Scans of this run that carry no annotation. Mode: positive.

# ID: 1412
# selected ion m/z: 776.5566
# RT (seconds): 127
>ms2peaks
770.599 678; 733.503 28; 717.461 81
635.528 307; 629.562 143; 627.568 28
593.474 54; 186.083 76; 185.083 153
184.077 999; 146.987 28; 86.100 37
//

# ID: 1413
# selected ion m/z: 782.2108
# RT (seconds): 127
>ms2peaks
723.515 26; 184.079 999
//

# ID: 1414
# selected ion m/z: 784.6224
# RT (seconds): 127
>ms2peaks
784.621 999; 782.599 23; 184.081 740
//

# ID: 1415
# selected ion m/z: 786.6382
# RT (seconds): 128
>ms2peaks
786.634 999; 784.621 75; 184.081 976
//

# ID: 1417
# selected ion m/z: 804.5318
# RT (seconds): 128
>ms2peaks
802.113 52; 801.671 52; 800.645 999
799.703 26; 798.138 26; 796.697 26
786.606 26; 786.492 26; 777.892 26
771.492 26; 761.481 78; 745.507 274
741.456 26; 738.532 26; 713.728 26
663.554 173; 663.409 26; 650.546 52
649.539 26; 621.499 130; 599.484 26
595.338 26; 577.323 26; 557.662 22
423.390 26; 255.926 26; 230.805 26
186.236 26; 185.087 26; 184.075 866
179.984 52; 146.984 78; 125.002 26
104.112 26; 93.068 26; 86.104 52
//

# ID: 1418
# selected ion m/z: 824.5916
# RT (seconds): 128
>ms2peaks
824.589 999; 822.029 23; 807.555 23
807.447 23; 806.533 23; 805.245 23
804.583 417; 776.536 23; 765.524 245
764.591 23; 761.462 23; 745.507 131
744.575 23; 683.618 113; 682.586 23
681.591 23; 663.565 91; 649.535 23
641.501 45; 625.545 23; 624.298 23
621.506 45; 605.594 23; 466.383 23
428.271 23; 367.336 23; 316.265 23
262.059 23; 251.803 23; 198.947 23
185.085 23; 184.079 210; 162.968 23
127.892 23; 125.008 23; 86.095 45
//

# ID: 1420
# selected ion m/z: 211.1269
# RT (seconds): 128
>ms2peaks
188.950 78; 187.129 78; 185.903 91
175.889 78; 173.984 78; 173.032 78
171.169 78; 170.913 78; 170.003 78
169.842 78; 169.084 91; 168.143 78
166.130 78; 165.119 182; 164.098 91
162.862 78; 159.073 78; 154.126 78
152.917 78; 151.069 182; 150.836 78
139.103 182; 128.946 91; 123.069 91
122.076 365; 107.067 91; 88.872 91
82.055 91; 81.046 999; 59.051 91
54.035 91; 49.912 78; 49.063 78
48.069 78; 44.919 78; 44.073 78
//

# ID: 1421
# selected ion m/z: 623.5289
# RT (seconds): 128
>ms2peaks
357.392 141; 339.303 999; 304.808 141
267.228 283; 265.263 424; 252.189 141
239.913 141; 239.785 141; 222.010 141
214.134 141; 213.130 141; 211.116 141
210.763 141; 203.183 141; 201.171 424
197.161 141; 195.010 141; 184.077 283
175.143 141; 165.120 141; 163.152 141
161.143 283; 159.808 141; 159.124 141
145.102 283; 139.080 141; 135.113 141
133.109 141; 131.090 141; 128.964 141
121.104 283; 119.088 283; 117.075 283
95.086 283; 93.073 283; 67.059 141
//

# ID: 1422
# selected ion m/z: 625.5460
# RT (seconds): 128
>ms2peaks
625.544 999; 623.514 171; 461.376 68
339.313 422; 337.287 68; 269.233 68
265.268 137; 239.254 68; 207.145 34
205.173 34; 203.191 103; 191.196 34
188.194 34; 187.152 68; 185.137 34
177.166 34; 165.146 34; 163.156 34
161.137 68; 149.132 34; 147.122 34
139.077 34; 135.124 68; 133.104 34
131.087 68; 121.103 103; 119.090 68
109.106 68; 95.088 137; 93.071 68
91.056 137; 81.079 68; 69.070 103
67.052 68; 55.057 34; 48.988 34
//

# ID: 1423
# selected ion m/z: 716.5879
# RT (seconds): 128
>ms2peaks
716.583 214; 575.531 999; 184.079 397
//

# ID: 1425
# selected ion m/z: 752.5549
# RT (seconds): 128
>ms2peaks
752.549 372; 746.600 999; 693.467 39
611.525 108; 184.081 616
//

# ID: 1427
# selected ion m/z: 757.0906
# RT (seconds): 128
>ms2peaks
754.570 210; 695.493 24; 185.083 48
184.081 999; 86.097 21
//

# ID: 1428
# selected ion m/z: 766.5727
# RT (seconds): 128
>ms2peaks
766.573 38; 757.584 23; 625.544 999
339.303 36; 184.079 21
//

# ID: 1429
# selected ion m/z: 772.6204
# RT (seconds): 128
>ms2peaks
772.616 999; 625.544 194; 184.081 789
//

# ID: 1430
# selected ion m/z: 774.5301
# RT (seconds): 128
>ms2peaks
772.616 395; 185.083 59; 184.079 999
//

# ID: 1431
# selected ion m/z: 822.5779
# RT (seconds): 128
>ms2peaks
774.633 999; 681.609 77; 184.083 264
//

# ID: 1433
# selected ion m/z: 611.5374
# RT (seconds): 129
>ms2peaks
432.153 285; 431.864 285; 430.417 285
427.105 285; 425.422 285; 419.098 285
418.025 285; 417.043 285; 416.650 285
416.174 285; 416.060 285; 415.842 285
409.359 285; 399.125 333; 357.097 333
356.097 666; 355.085 999; 351.872 285
349.771 285; 349.290 285; 347.098 285
346.138 285; 342.984 333; 312.176 333
299.050 333; 282.056 333; 251.210 333
221.083 333; 209.124 333; 192.021 333
180.965 333; 171.123 333; 153.906 333
119.094 333; 93.076 333; 71.016 333
//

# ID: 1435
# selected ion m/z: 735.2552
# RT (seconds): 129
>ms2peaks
186.085 157; 185.083 236; 184.079 999
86.099 39
//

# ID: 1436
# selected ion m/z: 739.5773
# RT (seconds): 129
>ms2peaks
735.601 156; 598.514 999; 597.517 42
312.276 26; 311.268 38; 184.081 146
//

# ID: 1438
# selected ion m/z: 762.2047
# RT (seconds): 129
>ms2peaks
621.516 114; 186.081 45; 185.081 158
184.079 999; 86.099 25
//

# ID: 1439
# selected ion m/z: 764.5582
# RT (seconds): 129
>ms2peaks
764.567 30; 762.633 63; 623.532 999
339.306 28; 184.079 51
//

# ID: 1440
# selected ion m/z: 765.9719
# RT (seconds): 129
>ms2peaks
625.548 999; 624.525 172; 623.528 364
339.298 66
//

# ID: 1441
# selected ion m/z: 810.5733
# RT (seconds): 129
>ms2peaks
766.566 52; 751.550 43; 730.570 20
707.508 20; 669.594 20; 625.544 510
624.532 81; 623.528 20; 339.303 34
262.066 20; 186.085 27; 185.078 59
184.079 999; 86.100 20
//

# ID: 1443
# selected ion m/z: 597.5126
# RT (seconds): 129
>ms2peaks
597.518 999; 557.549 186; 400.325 80
390.883 80; 375.884 186; 365.279 93
313.288 280; 311.266 524; 309.254 93
269.240 93; 239.246 93; 237.235 186
219.219 280; 213.171 93; 203.183 186
161.139 93; 158.094 186; 149.106 93
147.115 93; 139.112 93; 133.884 186
123.118 186; 119.090 466; 117.072 93
111.082 93; 105.072 93; 104.964 93
97.103 93; 95.093 93; 91.057 93
85.061 93; 83.088 186; 81.051 93
79.055 186; 69.070 93; 67.055 93
//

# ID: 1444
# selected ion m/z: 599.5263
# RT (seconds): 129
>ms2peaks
597.504 999; 594.917 200; 401.315 171
401.017 171; 399.892 171; 398.005 171
394.068 200; 376.164 200; 367.301 200
347.876 171; 347.418 171; 313.285 799
311.276 400; 262.225 200; 239.252 200
218.982 200; 204.194 200; 203.181 400
201.169 200; 163.120 200; 159.123 200
157.108 200; 139.878 200; 137.138 200
133.105 200; 121.109 200; 117.079 200
109.102 400; 107.083 200; 105.071 400
95.092 400; 81.070 200; 71.087 200
69.080 200; 57.071 200; 51.939 200
//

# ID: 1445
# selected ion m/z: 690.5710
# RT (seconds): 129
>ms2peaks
690.576 219; 599.532 36; 549.508 679
548.503 36; 547.816 24; 547.480 24
454.319 24; 280.277 24; 184.079 999
167.893 24; 95.089 24; 86.099 36
//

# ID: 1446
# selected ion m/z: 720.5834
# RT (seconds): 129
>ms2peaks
720.581 596; 185.082 27; 184.081 999
//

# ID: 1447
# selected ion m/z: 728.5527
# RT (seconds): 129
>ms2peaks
728.548 490; 720.585 525; 669.482 62
587.525 25; 545.476 33; 184.079 999
//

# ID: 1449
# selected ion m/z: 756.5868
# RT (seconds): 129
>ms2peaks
756.587 979; 746.601 235; 184.079 999
//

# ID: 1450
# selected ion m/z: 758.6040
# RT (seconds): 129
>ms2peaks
758.603 756; 184.081 999
//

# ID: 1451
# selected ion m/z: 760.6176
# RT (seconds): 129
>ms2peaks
760.617 833; 758.599 140; 184.081 999
//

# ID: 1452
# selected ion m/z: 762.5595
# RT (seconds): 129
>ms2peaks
760.617 999; 621.516 53; 186.085 40
185.083 102; 184.081 858
//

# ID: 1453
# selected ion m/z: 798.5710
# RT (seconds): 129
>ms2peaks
798.562 133; 762.626 999; 739.513 37
621.523 78; 186.085 45; 185.082 85
184.079 375
//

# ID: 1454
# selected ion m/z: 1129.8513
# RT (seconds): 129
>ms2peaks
1129.850 365; 1071.076 73; 1024.096 73
971.758 73; 909.924 73; 900.710 73
828.424 73; 798.570 999; 780.548 63
776.199 63; 768.583 73; 762.525 73
758.575 73; 754.567 63; 753.733 63
752.048 63; 751.016 63; 748.883 63
746.105 63; 745.545 63; 744.640 63
739.502 292; 738.474 63; 737.482 63
733.560 73; 732.586 73; 657.583 73
570.076 73; 529.706 73; 520.370 73
272.812 73; 263.855 73; 184.081 146
162.957 73; 157.108 73; 114.099 73
//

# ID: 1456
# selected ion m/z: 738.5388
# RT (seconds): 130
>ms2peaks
597.514 999; 311.269 32
//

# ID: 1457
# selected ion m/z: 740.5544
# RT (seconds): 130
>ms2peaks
681.473 23; 599.526 999; 597.514 113
313.283 47
//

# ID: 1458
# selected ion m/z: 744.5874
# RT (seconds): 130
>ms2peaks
744.586 833; 603.558 231; 599.526 23
184.079 999
//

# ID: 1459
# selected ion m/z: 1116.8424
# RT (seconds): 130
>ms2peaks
1116.831 94; 744.586 999; 603.562 211
184.079 334
//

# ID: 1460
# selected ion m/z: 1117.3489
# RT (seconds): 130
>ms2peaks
1117.343 999; 1052.580 32; 810.029 32
773.113 16; 770.610 16; 768.603 16
764.536 16; 762.276 16; 756.255 16
755.579 32; 755.378 16; 755.173 16
754.582 16; 752.071 16; 751.948 16
751.555 16; 751.050 32; 748.630 32
746.608 32; 734.592 32; 733.586 32
732.605 32; 567.847 32; 476.265 16
475.036 16; 472.488 16; 466.978 16
464.343 16; 462.525 32; 456.725 16
455.497 16; 448.473 32; 431.041 16
417.968 16; 406.926 16; 125.904 32
//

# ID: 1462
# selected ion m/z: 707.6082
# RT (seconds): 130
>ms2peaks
185.083 134; 184.081 999
//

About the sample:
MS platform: ABI Sciex 6600 TripleTOF
Preparation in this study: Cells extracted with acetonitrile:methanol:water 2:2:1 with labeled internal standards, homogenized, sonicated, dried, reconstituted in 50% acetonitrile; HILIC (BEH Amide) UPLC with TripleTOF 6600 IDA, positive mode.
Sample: run type: pooled QC; treatment: quality control; sample source: MCF-7 cell; material: Breast cancer cells
Title: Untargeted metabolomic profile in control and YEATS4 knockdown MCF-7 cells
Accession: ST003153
